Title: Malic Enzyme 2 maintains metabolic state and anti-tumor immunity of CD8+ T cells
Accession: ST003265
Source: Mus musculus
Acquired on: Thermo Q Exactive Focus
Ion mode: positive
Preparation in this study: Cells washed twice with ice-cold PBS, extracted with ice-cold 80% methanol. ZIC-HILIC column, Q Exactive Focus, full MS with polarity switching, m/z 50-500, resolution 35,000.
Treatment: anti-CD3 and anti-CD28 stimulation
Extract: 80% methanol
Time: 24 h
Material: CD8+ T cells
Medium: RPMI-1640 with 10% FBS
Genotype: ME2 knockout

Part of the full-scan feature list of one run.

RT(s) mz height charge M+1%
836 204.018 4.7e5 - -
836 230.051 4.5e5 - -
836 149.057 4.2e5 - -
836 217.019 3.8e5 - -
836 498.124 3.1e5 - -
836 537.055 3.0e5 - -
836 306.997 2.9e5 - -
836 85.028 2.5e5 - -
836 304.051 2.3e5 - -
836 100.076 1.8e5 - -
836 744.388 1.4e5 - -
836 323.102 1.2e5 - -
837 741.060 1.2e5 1 27
837 179.048 2.3e6 - -
837 615.175 1.6e6 1 26
837 309.089 1.4e6 - -
837 233.059 1.3e6 - -
837 653.121 1.1e6 - -
837 637.157 1.0e6 - -
837 207.998 7.4e5 - -
837 291.064 7.0e5 - -
837 76.022 6.3e5 - -
837 162.022 5.5e5 - -
837 175.071 4.2e5 - -
837 186.016 3.9e5 - -
837 290.081 3.8e5 - -
837 245.059 3.6e5 - -
837 318.061 3.5e5 - -
837 187.030 3.1e5 - -
837 77.023 3.0e5 - -
837 344.031 2.5e5 - -
837 744.721 1.8e5 1 4
838 390.011 1.0e6 - -
838 167.022 5.6e5 - -
838 810.133 4.9e5 - -
838 158.096 1.9e5 - -
840 116.034 1.5e6 - -
840 405.985 1.4e6 - -
840 171.017 1.3e6 - -
840 87.055 9.3e5 - -
840 207.014 6.4e5 - -
840 194.967 4.5e5 - -
840 223.972 4.4e5 - -
840 386.000 3.7e5 - -
840 613.159 3.0e5 - -
840 375.098 2.4e5 - -
840 664.116 2.3e5 - -
840 370.026 2.0e5 - -
840 168.102 1.9e5 - -
840 356.017 1.8e5 - -
840 90.091 1.6e5 - -
840 159.016 1.6e5 - -
840 135.080 1.6e5 - -
840 270.953 1.5e5 - -
840 163.133 1.4e5 - -
841 106.050 1.3e6 - -
841 421.959 1.2e6 - -
841 222.988 9.5e5 - -
841 192.998 6.3e5 - -
841 385.006 2.8e5 - -
841 306.013 2.8e5 - -
841 423.956 2.7e5 - -
841 217.107 2.4e5 - -
841 232.922 2.4e5 - -
841 378.007 2.2e5 - -
841 83.060 2.1e5 - -
841 365.960 2.1e5 - -
841 139.123 1.8e5 - -
841 343.969 1.7e5 - -
841 126.022 1.2e5 - -
842 74.024 1.9e6 - -
842 232.013 1.4e6 - -
842 135.048 1.3e6 1 18
842 305.029 1.3e6 - -
842 178.009 5.8e5 - -
842 386.958 5.4e5 - -
842 216.035 4.2e5 - -
842 403.915 3.5e5 - -
842 70.029 3.5e5 - -
842 363.992 3.1e5 - -
842 170.092 2.7e5 - -
842 381.934 2.7e5 - -
842 304.045 2.4e5 - -
842 592.953 2.2e5 - -
842 97.076 1.9e5 - -
842 210.971 1.8e5 - -
842 393.981 1.7e5 - -
844 418.905 1.7e6 1 11
844 211.955 1.6e6 - -
844 402.931 1.5e6 - -
844 364.976 1.5e6 - -
844 213.018 1.3e6 - -
844 208.972 1.2e6 - -
844 342.985 1.2e6 - -
844 269.969 1.0e6 - -
844 210.940 8.9e5 - -
844 380.941 5.3e5 - -
844 440.888 4.8e5 - -
844 379.966 3.9e5 - -
844 231.029 3.8e5 - -
844 349.002 3.7e5 - -
844 419.890 3.5e5 - -
844 404.930 3.4e5 - -
844 589.901 3.3e5 - -
844 250.974 3.2e5 - -
844 215.964 3.0e5 - -
844 611.883 3.0e5 - -
844 195.981 2.6e5 - -
844 418.897 2.5e5 - -
844 253.995 2.4e5 - -
844 310.908 2.2e5 - -
844 649.837 2.2e5 - -
844 402.923 2.0e5 - -
844 342.001 1.9e5 - -
844 291.951 1.7e5 - -
844 196.918 1.6e5 - -
844 192.930 1.6e5 - -
844 249.940 1.5e5 - -
844 314.219 1.5e5 - -
844 745.800 1.4e5 - -
844 441.872 1.4e5 - -
844 442.886 1.4e5 - -
844 235.000 1.4e5 - -
844 89.060 1.2e5 - -
844 421.887 1.2e5 - -
845 231.938 1.8e6 - -
845 178.873 1.0e6 - -
845 142.035 7.7e5 - -
845 456.862 5.0e5 - -
845 307.925 4.4e5 - -
845 265.914 4.0e5 - -
845 233.937 3.1e5 - -
845 565.138 2.8e5 - -
845 227.958 1.9e5 - -
845 458.860 1.5e5 - -
845 353.877 1.5e5 - -
845 665.811 1.5e5 - -
846 104.107 1.6e6 - -
846 96.928 1.2e6 - -
846 553.169 1.1e6 - -
846 287.905 8.2e5 - -
846 184.073 5.7e5 - -
846 230.922 5.3e5 - -
846 236.992 4.1e5 - -
846 356.078 2.9e5 - -
846 233.078 2.8e5 - -
846 347.860 2.6e5 - -
846 394.043 2.5e5 - -
846 271.931 2.2e5 - -
846 176.023 1.9e5 - -
846 181.962 1.7e5 - -
846 363.891 1.5e5 - -
846 405.901 1.5e5 - -
846 496.854 1.2e5 - -
848 303.879 1.3e6 - -
848 369.850 4.4e5 - -
848 246.928 2.3e5 - -
848 403.826 2.0e5 - -
848 425.817 1.6e5 - -
848 348.864 1.5e5 - -
848 371.848 1.3e5 - -
848 277.105 1.3e5 - -
848 289.903 1.3e5 - -
848 141.139 1.3e5 - -
848 199.169 1.3e5 - -
848 507.763 1.2e5 - -
849 101.060 7.2e5 - -
849 385.824 6.3e5 - -
849 129.139 4.4e5 - -
849 420.995 3.1e5 - -
849 345.889 2.9e5 - -
849 159.168 2.7e5 - -
849 387.822 2.2e5 - -
849 147.169 1.6e5 - -
849 202.969 1.6e5 - -
849 329.915 1.4e5 - -
849 236.945 1.4e5 - -
849 250.895 1.4e5 - -
849 297.991 1.3e5 - -
851 177.033 2.3e6 - -
851 146.165 2.2e6 - -
851 291.975 2.0e6 - -
851 399.013 1.7e6 1 11
851 436.969 8.6e5 - -
851 89.107 6.8e5 - -
851 198.052 5.9e5 - -
851 156.149 4.8e5 - -
851 323.102 4.1e5 - -
851 84.081 4.1e5 - -
851 345.084 3.9e5 - -
851 293.973 3.6e5 - -
851 154.942 3.6e5 - -
851 355.092 3.5e5 - -
851 376.932 3.5e5 - -
851 383.040 3.1e5 - -
851 268.878 2.8e5 - -
851 334.922 2.5e5 - -
851 441.791 2.3e5 - -
851 416.867 1.9e5 - -
851 474.925 1.9e5 - -
851 98.096 1.8e5 - -
851 485.781 1.6e5 - -
851 447.825 1.4e5 - -
851 141.998 1.2e5 - -
852 684.001 1.8e6 1 16
852 196.952 1.2e6 - -
852 721.957 7.6e5 - -
852 257.933 4.7e5 - -
852 442.965 4.5e5 - -
852 198.089 4.3e5 - -
852 204.087 2.9e5 - -
852 186.076 2.5e5 - -
852 138.055 1.4e5 - -
852 560.727 1.3e5 - -
853 348.070 6.4e5 - -
853 136.936 4.2e5 - -
853 386.026 3.9e5 - -
853 398.770 1.7e5 - -
855 176.870 4.0e5 - -
855 189.052 2.5e5 - -
855 204.928 1.5e5 - -
855 360.026 1.4e5 - -
855 298.922 1.2e5 - -
856 350.754 1.8e6 - -
856 196.868 1.3e6 - -
856 236.887 8.1e5 - -
856 270.807 7.5e5 - -
856 366.786 7.2e5 - -
856 352.752 7.1e5 - -
856 252.835 7.0e5 - -
856 406.721 6.9e5 - -
856 296.927 6.6e5 - -
856 176.884 6.6e5 - -
856 334.780 4.5e5 - -
856 368.784 3.1e5 - -
856 374.800 2.4e5 - -
856 89.071 2.2e5 - -
856 408.719 2.0e5 - -
856 254.917 1.9e5 - -
856 429.240 1.7e5 - -
856 546.708 1.7e5 - -
856 442.192 1.3e5 - -
857 310.819 8.3e5 - -
857 138.919 6.4e5 - -
857 408.796 6.2e5 - -
857 394.904 5.7e5 - -
857 234.840 4.5e5 - -
857 124.923 4.1e5 - -
857 448.731 3.6e5 - -
857 139.915 3.6e5 - -
857 278.862 3.3e5 - -
857 488.666 3.2e5 - -
857 478.742 2.8e5 - -
857 98.926 2.3e5 - -
857 179.877 2.2e5 - -
857 672.698 2.1e5 - -
857 176.907 2.1e5 - -
857 393.910 2.1e5 - -
857 586.785 1.9e5 - -
857 238.885 1.7e5 - -
857 195.881 1.6e5 - -
857 456.791 1.5e5 - -
859 235.920 1.5e6 - -
859 470.806 1.2e6 - -
859 430.871 1.2e6 - -
859 414.897 1.0e6 - -
859 333.897 9.4e5 - -
859 528.848 8.7e5 - -
859 334.864 8.3e5 - -
859 278.951 6.4e5 - -
859 79.990 6.2e5 - -
859 178.879 5.0e5 - -
859 441.188 4.9e5 - -
859 238.913 4.6e5 - -
859 336.890 4.3e5 - -
859 432.869 4.2e5 - -
859 194.905 4.0e5 - -
859 468.731 3.9e5 - -
859 390.831 3.9e5 - -
859 430.793 3.6e5 - -
859 302.904 3.6e5 - -
859 526.773 3.3e5 - -
859 512.874 3.3e5 - -
859 222.899 3.2e5 - -
859 666.760 2.9e5 - -
859 610.716 2.6e5 - -
859 304.863 2.5e5 - -
859 219.946 2.4e5 - -
859 280.950 2.4e5 - -
859 676.657 2.2e5 - -
859 398.788 2.0e5 - -
859 360.813 2.0e5 - -
859 430.766 2.0e5 - -
859 166.951 1.9e5 - -
859 572.742 1.9e5 - -
859 634.742 1.9e5 - -
859 137.935 1.6e5 - -
859 448.873 1.6e5 - -
859 376.807 1.6e5 - -
859 592.610 1.5e5 - -
859 574.740 1.2e5 - -
860 743.435 1.6e5 1 41
860 746.631 1.2e5 1 17
860 372.829 2.3e6 - -
860 330.819 1.9e6 - -
860 350.896 1.7e6 - -
860 192.906 1.7e6 - -
860 412.764 1.5e6 - -
860 252.919 1.5e6 - -
860 180.871 1.4e6 - -
860 274.910 1.4e6 - -
860 318.878 1.4e6 - -
860 274.852 1.4e6 - -
860 292.882 1.4e6 - -
860 220.901 1.3e6 - -
860 316.786 1.3e6 - -
860 370.754 1.2e6 - -
860 276.832 9.9e5 - -
860 212.043 9.4e5 - -
860 374.827 8.3e5 - -
860 432.841 8.1e5 - -
860 376.788 8.0e5 - -
860 318.918 7.8e5 - -
860 356.855 7.6e5 - -
860 428.796 7.4e5 - -
860 220.941 7.1e5 - -
860 568.783 6.7e5 - -
860 136.944 6.6e5 - -
860 314.845 6.3e5 - -
860 472.786 6.3e5 - -
860 414.762 5.9e5 - -
860 454.832 5.8e5 - -
860 248.896 5.3e5 - -
860 476.744 5.0e5 - -
860 474.765 4.8e5 - -
860 472.804 4.8e5 - -
860 510.741 4.8e5 - -
860 490.883 4.4e5 - -
860 276.868 4.4e5 - -
860 414.744 4.4e5 - -
860 320.877 4.3e5 - -
860 570.763 4.1e5 - -
860 352.894 4.1e5 - -
860 237.919 3.9e5 - -
860 608.718 3.9e5 - -
860 276.850 3.8e5 - -
860 486.838 3.7e5 - -
860 626.826 3.7e5 - -
860 570.781 3.7e5 - -
860 276.908 3.4e5 - -
860 412.822 3.4e5 - -
860 488.808 3.3e5 - -
860 530.846 3.2e5 - -
860 566.708 3.2e5 - -
860 112.896 3.2e5 - -
860 196.943 3.1e5 - -
860 376.298 3.1e5 - -
860 136.918 3.0e5 - -
860 550.677 3.0e5 - -
860 424.282 3.0e5 - -
860 552.810 2.8e5 - -
860 474.783 2.8e5 - -
860 378.786 2.7e5 - -
860 574.721 2.7e5 - -
860 632.763 2.7e5 - -
860 530.818 2.6e5 - -
860 368.220 2.6e5 - -
860 434.839 2.6e5 - -
860 358.853 2.5e5 - -
860 416.895 2.3e5 - -
860 512.739 2.3e5 - -
860 318.784 2.3e5 - -
860 472.776 2.2e5 - -
860 375.098 2.2e5 - -
860 494.768 2.2e5 - -
860 578.699 2.1e5 - -
860 476.763 2.1e5 - -
860 488.835 2.0e5 - -
860 592.744 1.9e5 - -
860 510.799 1.9e5 - -
860 590.612 1.9e5 - -
860 416.867 1.8e5 - -
860 456.830 1.7e5 - -
860 528.743 1.7e5 - -
860 248.933 1.7e5 - -
860 534.702 1.6e5 - -
860 158.096 1.6e5 - -
860 336.863 1.6e5 - -
860 474.909 1.5e5 - -
860 416.760 1.1e5 - -
861 642.974 1.8e6 1 24
861 232.842 1.4e6 - -
861 584.089 1.3e6 - -
861 162.899 1.3e6 - -
861 317.115 1.1e6 1 22
861 680.930 1.1e6 - -
861 442.965 7.9e5 - -
861 357.152 7.1e5 - -
861 374.808 6.8e5 - -
861 396.790 6.3e5 - -
